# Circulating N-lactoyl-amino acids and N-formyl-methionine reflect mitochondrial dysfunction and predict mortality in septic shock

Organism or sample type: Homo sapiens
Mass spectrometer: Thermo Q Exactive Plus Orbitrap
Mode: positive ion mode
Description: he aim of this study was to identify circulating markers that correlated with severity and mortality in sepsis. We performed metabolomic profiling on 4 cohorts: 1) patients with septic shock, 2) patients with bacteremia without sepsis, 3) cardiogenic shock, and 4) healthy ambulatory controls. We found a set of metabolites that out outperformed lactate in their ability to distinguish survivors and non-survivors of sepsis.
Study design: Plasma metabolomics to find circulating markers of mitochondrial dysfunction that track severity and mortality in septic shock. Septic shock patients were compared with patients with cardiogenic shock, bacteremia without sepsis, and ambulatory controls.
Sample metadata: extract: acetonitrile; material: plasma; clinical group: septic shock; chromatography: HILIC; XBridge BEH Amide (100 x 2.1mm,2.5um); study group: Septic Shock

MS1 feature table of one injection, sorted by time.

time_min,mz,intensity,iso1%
5.75,452.085,3.5e5,-
5.75,380.028,2.5e5,-
5.75,576.478,1.9e5,-
5.77,225.157,1.2e6,-
5.77,696.031,1.1e6,-
5.77,309.977,1.1e6,-
5.77,244.006,1.1e6,-
5.77,717.985,1.1e6,-
5.77,576.499,9.0e5,-
5.77,76.039,8.9e5,-
5.77,555.986,8.3e5,-
5.77,575.495,8.2e5,-
5.77,505.473,8.1e5,42
5.77,587.475,7.9e5,-
5.77,616.496,7.7e5,-
5.77,799.988,7.6e5,-
5.77,617.500,6.9e5,-
5.77,628.477,6.8e5,-
5.77,657.498,6.7e5,-
5.77,588.479,6.6e5,-
5.77,710.479,6.2e5,-
5.77,473.983,6.0e5,-
5.77,546.474,5.9e5,-
5.77,860.037,5.9e5,-
5.77,698.499,5.8e5,-
5.77,500.991,5.7e5,-
5.77,658.502,5.6e5,-
5.77,855.502,5.5e5,-
5.77,268.971,5.3e5,-
5.77,206.076,4.3e5,-
5.77,704.980,4.2e5,-
5.77,664.998,4.2e5,-
5.77,940.033,4.1e5,-
5.77,751.481,3.9e5,-
5.77,881.990,3.6e5,-
5.77,186.978,3.1e5,-
5.77,534.995,2.7e5,-
5.79,75.444,1.1e6,-
5.79,172.980,7.9e5,-
5.79,84.555,6.3e5,-
5.79,128.948,6.2e5,-
5.79,884.023,5.9e5,71
5.79,556.008,2.7e5,-
5.79,821.504,2.5e5,-
5.79,747.001,2.4e5,-
5.81,907.983,1.3e6,28
5.81,837.960,1.2e6,-
5.81,802.019,1.2e6,53
5.81,732.498,1.1e6,-
5.81,744.477,1.1e6,55
5.81,336.986,9.1e5,-
5.81,105.028,8.8e5,-
5.81,937.003,8.5e5,-
5.81,418.989,8.0e5,-
5.81,814.500,7.2e5,50
5.81,622.977,6.9e5,-
5.81,662.976,5.8e5,-
5.81,720.516,5.7e5,-
5.81,679.515,5.0e5,-
5.81,78.107,4.9e5,-
5.81,582.995,4.9e5,-
5.81,104.977,4.0e5,-
5.81,843.520,3.9e5,-
5.81,879.462,3.5e5,-
5.81,93.667,3.1e5,-
5.81,105.042,3.1e5,-
5.81,266.608,2.9e5,-
5.81,105.582,2.7e5,-
5.81,891.944,2.6e5,-
5.81,87.749,2.4e5,-
5.81,598.991,2.3e5,-
5.81,253.974,2.1e5,-
5.81,72.220,2.0e5,-
5.82,703.476,1.3e6,-
5.82,896.002,1.0e6,70
5.82,978.004,9.7e5,-
5.82,228.022,9.1e5,-
5.82,104.986,8.3e5,-
5.82,104.980,8.0e5,-
5.82,104.956,7.6e5,-
5.82,761.518,6.7e5,-
5.82,486.488,6.3e5,-
5.82,989.986,5.2e5,-
5.82,937.504,4.5e5,-
5.82,786.985,4.0e5,-
5.82,87.218,3.9e5,-
5.82,750.897,3.7e5,-
5.82,961.466,3.3e5,-
5.82,756.958,3.2e5,-
5.82,966.525,2.9e5,-
5.82,96.329,2.3e5,-
5.82,868.988,2.2e5,-
5.82,633.956,2.2e5,-
5.82,457.468,2.1e5,-
5.86,229.155,9.3e5,-
5.86,149.019,4.3e5,-
5.86,745.624,2.5e5,-
5.88,371.020,4.6e5,-
5.88,582.494,4.2e5,-
5.90,253.015,1.2e6,-
